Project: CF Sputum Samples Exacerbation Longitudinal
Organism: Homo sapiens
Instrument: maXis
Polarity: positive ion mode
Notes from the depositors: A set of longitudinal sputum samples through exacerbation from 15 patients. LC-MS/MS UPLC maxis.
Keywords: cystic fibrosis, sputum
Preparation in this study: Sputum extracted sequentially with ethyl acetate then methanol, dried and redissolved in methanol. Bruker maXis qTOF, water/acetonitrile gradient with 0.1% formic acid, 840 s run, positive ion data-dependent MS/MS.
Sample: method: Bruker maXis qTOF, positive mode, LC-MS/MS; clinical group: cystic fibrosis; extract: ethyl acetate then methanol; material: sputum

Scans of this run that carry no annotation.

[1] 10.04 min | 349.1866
++ 10 to 30%: 128.955 / 230.985 / 346.175 | +++ over 30%: 129.987 / 184.077 / 184.886 / 209.075 / 335.181 / 347.168 / 349.184

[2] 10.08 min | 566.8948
+ up to 10%: 91.993 / 172.093 / 283.290 / 349.367 / 362.928 / 363.854 / 412.830 / 531.277 | ++ 10 to 30%: 90.976 / 159.973 / 227.954 / 406.360 | +++ over 30%: 158.965 / 226.954

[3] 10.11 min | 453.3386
++ 10 to 30%: 188.041 / 189.039 / 226.959 / 233.159 / 263.164 / 268.114 / 330.121 / 345.139 / 372.158 / 385.192 / 387.313 / 411.326 / 451.265 | +++ over 30%: 187.039

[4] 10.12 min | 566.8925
+ up to 10%: 134.997 / 150.129 / 198.238 / 227.969 / 247.917 / 282.316 / 362.868 / 389.319 / 413.263 / 434.909 / 498.829 | ++ 10 to 30%: 158.966 / 406.360 | +++ over 30%: 226.954

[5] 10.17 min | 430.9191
++ 10 to 30%: 90.977 / 165.090 / 166.095 / 178.129 / 208.078 / 209.072 / 249.144 / 255.256 / 294.937 / 315.151 / 393.329 / 414.312 | +++ over 30%: 158.964 / 226.955

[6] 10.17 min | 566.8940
+ up to 10%: 97.010 / 227.934 / 282.287 / 297.139 / 298.909 / 301.177 / 310.327 / 366.911 / 563.859 / 565.245 | ++ 10 to 30%: 90.978 / 294.942 | +++ over 30%: 158.966 / 226.954

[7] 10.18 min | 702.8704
+ up to 10%: 137.129 / 185.077 | ++ 10 to 30%: 158.965 / 294.940 / 337.273 / 340.300 / 362.924 / 364.267 / 365.272 / 430.915 / 561.520 | +++ over 30%: 184.074 / 226.954 / 339.293

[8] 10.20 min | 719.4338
++ 10 to 30%: 195.006 / 310.906 / 310.942 / 376.891 / 386.241 / 466.868 / 512.830 / 547.291 / 716.520 / 716.792 | +++ over 30%: 184.073 / 200.958 / 226.953 / 719.437

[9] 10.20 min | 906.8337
++ 10 to 30%: 184.072 / 363.938 / 413.211 / 554.902 / 655.812 / 704.468 / 704.870 | +++ over 30%: 226.957 / 362.933 / 430.916 / 498.909 / 566.894 / 719.817 / 772.522

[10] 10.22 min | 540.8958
++ 10 to 30%: 129.988 / 135.003 / 179.055 / 237.022 / 271.173 / 336.932 / 374.896 / 497.282 / 518.660 / 538.568 | +++ over 30%: 200.953 / 200.978 / 226.957 / 538.629

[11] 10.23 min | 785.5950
+ up to 10%: 125.003 / 146.981 / 184.048 / 184.148 / 378.909 / 430.921 / 534.846 / 598.505 / 723.482 / 729.487 / 781.581 | ++ 10 to 30%: 226.953 / 362.932 | +++ over 30%: 184.075

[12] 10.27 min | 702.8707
++ 10 to 30%: 95.083 / 135.122 / 158.965 / 265.259 / 279.265 / 294.942 / 337.276 / 338.279 / 364.260 | +++ over 30%: 184.073 / 226.954 / 339.293 / 340.295 / 362.928

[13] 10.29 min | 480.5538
+ up to 10%: 164.948 / 179.106 / 189.992 / 195.112 / 226.959 / 228.277 / 240.907 / 256.262 / 256.298 / 270.325 / 412.212 / 438.349 / 477.086 | +++ over 30%: 480.555

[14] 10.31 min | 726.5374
+ up to 10%: 120.965 / 413.324 / 664.474 / 666.488 / 682.465 / 683.491 | ++ 10 to 30%: 120.089 / 129.054 / 267.272 / 339.292 / 414.328 / 681.487 / 682.497 | +++ over 30%: 119.087

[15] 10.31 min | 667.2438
+++ over 30%: 158.963 / 158.993 / 167.043 / 197.983 / 200.950 / 226.951 / 270.976 / 362.926 / 379.182 / 379.911 / 464.907 / 483.861 / 559.482 / 664.479

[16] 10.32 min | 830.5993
+ up to 10%: 134.092 / 135.104 / 151.155 / 164.011 / 200.962 / 352.899 / 430.913 / 472.351 / 518.230 / 758.906 | ++ 10 to 30%: 151.132 / 184.077 / 226.953 | +++ over 30%: 150.129

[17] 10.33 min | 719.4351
+ up to 10%: 184.075 / 185.075 / 243.947 / 270.978 / 310.017 / 310.922 / 330.895 / 398.874 / 420.851 / 520.806 / 714.492 | ++ 10 to 30%: 226.955 / 378.923 | +++ over 30%: 719.436

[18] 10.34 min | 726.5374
++ 10 to 30%: 120.967 / 145.997 / 263.248 / 339.292 / 413.332 / 441.233 / 502.878 / 561.544 | +++ over 30%: 119.086 / 164.010 / 226.953 / 681.485 / 685.435 / 724.529

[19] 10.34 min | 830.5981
++ 10 to 30%: 135.104 / 294.932 / 420.894 / 430.912 / 472.909 / 598.827 / 703.454 / 785.559 / 827.705 / 828.583 | +++ over 30%: 150.129 / 151.132 / 226.953 / 558.486

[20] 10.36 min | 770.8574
++ 10 to 30%: 158.964 / 185.078 / 227.964 / 242.922 / 599.816 / 680.753 / 704.458 / 768.573 | +++ over 30%: 164.013 / 184.077 / 226.954 / 294.944 / 362.934 / 430.921

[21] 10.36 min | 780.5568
++ 10 to 30%: 197.972 / 363.296 / 469.941 / 648.564 / 721.486 / 724.512 | +++ over 30%: 146.984 / 184.075 / 226.951 / 253.254 / 387.293 / 597.493 / 722.469 / 780.561

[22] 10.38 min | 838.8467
++ 10 to 30%: 317.005 / 365.306 / 431.929 / 634.876 / 641.760 / 664.258 / 752.794 / 768.573 / 836.676 | +++ over 30%: 226.956 / 294.941 / 362.930 / 430.916 / 498.914

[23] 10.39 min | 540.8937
++ 10 to 30%: 158.964 / 198.976 / 256.262 / 286.276 / 297.331 / 391.866 / 412.826 / 539.321 | +++ over 30%: 128.955 / 200.954 / 202.993 / 226.961 / 265.959 / 272.055

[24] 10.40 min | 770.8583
+ up to 10%: 158.964 | ++ 10 to 30%: 125.001 / 175.033 / 227.960 / 294.946 / 430.916 / 629.539 / 709.524 / 711.537 / 731.504 / 768.625 | +++ over 30%: 184.075 / 226.955 / 362.930

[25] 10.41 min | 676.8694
++ 10 to 30%: 158.968 / 268.949 / 270.983 / 288.986 / 341.010 / 404.921 / 516.880 / 576.595 / 605.506 | +++ over 30%: 135.002 / 184.073 / 200.953 / 226.953 / 336.934

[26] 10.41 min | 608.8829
++ 10 to 30%: 133.982 / 135.106 / 201.955 / 255.097 / 256.273 / 265.965 / 268.939 / 322.314 / 472.377 / 483.393 / 596.963 | +++ over 30%: 200.955 / 226.957 / 336.924

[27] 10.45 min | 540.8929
++ 10 to 30%: 158.960 / 187.019 / 200.903 / 230.939 / 265.063 / 313.982 / 382.339 / 446.886 / 464.542 / 471.850 / 492.564 | +++ over 30%: 135.005 / 200.953 / 270.991

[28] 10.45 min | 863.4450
+++ over 30%: 158.963 / 216.920 / 226.957 / 362.928 / 388.293 / 524.838 / 570.884 / 610.907 / 634.861 / 724.587 / 773.527 / 780.555 / 834.731 / 863.457

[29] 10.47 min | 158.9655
++ 10 to 30%: 144.085 / 157.094 | +++ over 30%: 104.051 / 145.078 / 146.085

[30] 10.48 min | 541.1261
++ 10 to 30%: 135.003 / 158.967 / 162.937 / 199.993 / 218.087 / 226.946 / 270.986 / 394.376 / 472.222 / 495.461 / 507.301 / 539.360 | +++ over 30%: 200.953 / 541.124

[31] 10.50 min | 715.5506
++ 10 to 30%: 200.960 / 216.929 / 242.931 / 375.941 / 378.698 / 378.934 / 466.874 / 545.305 / 575.521 / 712.435 | +++ over 30%: 226.951 / 647.564 / 648.563 / 649.573

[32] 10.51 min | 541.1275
++ 10 to 30%: 123.040 / 137.058 / 158.962 / 199.037 / 201.948 / 202.996 / 266.997 / 270.986 / 297.970 / 384.342 / 538.282 / 539.599 | +++ over 30%: 200.953 / 541.125

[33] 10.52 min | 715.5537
++ 10 to 30%: 267.121 / 310.932 / 330.895 / 336.932 / 353.313 / 378.920 / 398.875 / 443.925 / 610.848 / 618.753 / 648.568 / 649.560 | +++ over 30%: 226.954 / 647.561

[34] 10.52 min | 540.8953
++ 10 to 30%: 123.088 / 129.992 / 158.960 / 162.049 / 270.977 / 336.928 / 350.256 / 375.178 / 432.837 / 446.909 / 537.626 / 538.605 | +++ over 30%: 200.952 / 265.967

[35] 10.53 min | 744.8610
++ 10 to 30%: 404.910 | +++ over 30%: 184.074 / 200.954 / 226.955 / 265.968 / 336.930 / 337.934 / 362.923 / 405.929 / 430.919 / 480.550 / 628.539 / 679.481 / 706.498

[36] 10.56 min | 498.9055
+ up to 10%: 123.042 / 162.940 / 193.127 / 224.933 / 254.287 / 271.130 / 311.136 / 453.363 / 496.557 | ++ 10 to 30%: 209.076 / 227.956 / 497.316 | +++ over 30%: 158.967 / 226.954

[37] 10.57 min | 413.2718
+++ over 30%: 116.059 / 121.063 / 123.040 / 135.104 / 172.151 / 209.084 / 216.923 / 219.929 / 224.915 / 251.086 / 261.137 / 267.053 / 371.165 / 400.155

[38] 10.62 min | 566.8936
+ up to 10%: 132.099 / 186.114 / 223.098 / 227.954 / 340.334 / 351.390 / 418.311 / 451.323 / 534.861 / 565.342 / 565.391 | ++ 10 to 30%: 408.367 | +++ over 30%: 158.964 / 226.953

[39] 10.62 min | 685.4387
++ 10 to 30%: 123.042 / 158.966 / 165.086 / 216.923 / 221.120 / 300.918 / 377.050 / 424.300 / 489.406 / 546.490 / 547.328 / 549.337 / 648.807 | +++ over 30%: 685.437

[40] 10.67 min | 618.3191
+ up to 10%: 170.970 / 250.191 / 268.306 / 311.129 / 315.054 / 406.984 / 488.834 / 578.307 | ++ 10 to 30%: 333.070 / 524.232 / 577.291 | +++ over 30%: 521.232 / 522.233 / 523.231

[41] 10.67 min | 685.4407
++ 10 to 30%: 150.981 / 158.964 / 274.899 / 463.205 | +++ over 30%: 150.129 / 177.053 / 226.953 / 347.929 / 357.087 / 387.251 / 479.223 / 683.539 / 683.601 / 685.437

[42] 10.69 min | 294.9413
+++ over 30%: 158.963 / 209.072 / 275.156 / 278.165 / 293.146

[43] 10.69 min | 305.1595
++ 10 to 30%: 191.036 / 213.234 / 262.151 / 280.120 | +++ over 30%: 91.052 / 212.236 / 247.181 / 305.158

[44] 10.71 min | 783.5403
++ 10 to 30%: 146.980 / 200.958 / 226.953 / 242.943 / 243.945 / 511.933 / 534.847 / 740.520 / 780.548 / 781.560 | +++ over 30%: 158.964 / 184.074 / 647.564 / 648.571

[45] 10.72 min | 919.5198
+ up to 10%: 293.170 / 371.901 / 378.911 / 514.878 / 625.808 / 650.871 / 851.658 | ++ 10 to 30%: 158.967 / 227.955 / 294.941 / 692.811 / 720.949 / 760.833 | +++ over 30%: 226.954

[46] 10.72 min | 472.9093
++ 10 to 30%: 265.971 / 291.896 / 311.146 / 416.352 / 429.341 / 470.782 | +++ over 30%: 129.994 / 135.003 / 158.970 / 200.958 / 209.081 / 244.909 / 420.859 / 470.403

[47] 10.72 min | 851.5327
++ 10 to 30%: 113.058 / 184.072 / 234.126 / 242.916 / 266.958 / 466.874 / 514.909 / 624.830 / 647.563 / 780.562 / 790.596 / 793.654 | +++ over 30%: 158.964 / 226.955

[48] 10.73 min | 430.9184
+ up to 10%: 159.161 / 293.152 / 321.207 / 361.186 / 371.160 / 375.228 / 429.225 / 429.285 | ++ 10 to 30%: 124.044 / 165.147 / 195.095 / 311.308 | +++ over 30%: 158.967 / 226.957

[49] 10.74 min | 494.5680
+ up to 10%: 135.006 / 153.979 / 158.966 / 190.146 / 230.924 / 240.160 / 282.959 / 309.156 / 318.189 / 381.289 / 410.263 / 491.464 / 492.316 | +++ over 30%: 494.569

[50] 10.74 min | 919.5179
++ 10 to 30%: 158.960 / 200.959 / 227.957 / 291.200 / 291.859 / 294.939 / 297.074 / 440.948 / 541.880 / 631.846 / 648.547 / 667.890 / 740.808 | +++ over 30%: 226.953

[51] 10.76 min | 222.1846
+++ over 30%: 135.106 / 150.136 / 160.114 / 165.078 / 166.067

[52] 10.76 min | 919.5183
+ up to 10%: 354.913 / 498.894 / 780.751 / 840.855 / 848.667 | ++ 10 to 30%: 158.966 / 202.172 / 294.949 / 362.978 / 583.921 / 647.551 / 760.808 / 780.567 | +++ over 30%: 226.955

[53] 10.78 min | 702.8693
+ up to 10%: 90.975 / 227.955 / 637.487 | ++ 10 to 30%: 158.965 / 228.959 / 279.271 / 294.937 / 308.295 / 339.289 / 340.293 / 430.919 | +++ over 30%: 184.074 / 226.954 / 362.930

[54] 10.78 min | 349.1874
+ up to 10%: 191.066 | ++ 10 to 30%: 121.100 / 150.121 / 184.126 / 185.073 / 206.021 / 280.144 / 319.191 / 331.163 | +++ over 30%: 349.187

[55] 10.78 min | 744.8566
++ 10 to 30%: 294.942 / 404.924 / 422.854 / 431.926 / 460.941 / 553.810 | +++ over 30%: 184.075 / 200.956 / 226.951 / 265.966 / 336.931 / 362.934 / 582.892 / 647.578

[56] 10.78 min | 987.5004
++ 10 to 30%: 240.975 / 265.961 / 294.948 / 362.926 / 378.938 / 579.895 / 605.914 / 650.844 / 669.537 / 779.727 / 796.842 / 823.722 | +++ over 30%: 158.965 / 226.953

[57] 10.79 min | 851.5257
++ 10 to 30%: 184.076 / 200.948 / 225.106 / 325.042 / 377.943 / 430.926 / 466.850 / 498.847 / 647.560 / 780.567 / 784.572 / 806.568 | +++ over 30%: 158.966 / 226.953

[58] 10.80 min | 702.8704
+ up to 10%: 340.285 / 341.298 / 430.926 / 521.283 / 561.529 / 638.472 | ++ 10 to 30%: 158.966 / 227.955 / 294.941 / 337.283 | +++ over 30%: 184.076 / 226.954 / 339.292 / 362.927

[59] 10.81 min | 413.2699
+++ over 30%: 147.118 / 150.130 / 158.960 / 161.138 / 172.086 / 189.017 / 208.066 / 244.884 / 270.289 / 272.196 / 277.068 / 353.097 / 408.169 / 411.291

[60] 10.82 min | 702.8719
+ up to 10%: 227.964 / 228.966 / 307.300 / 313.273 / 361.323 / 364.266 / 499.358 / 518.547 | ++ 10 to 30%: 158.967 / 184.076 / 294.947 / 339.291 | +++ over 30%: 226.953 / 362.928
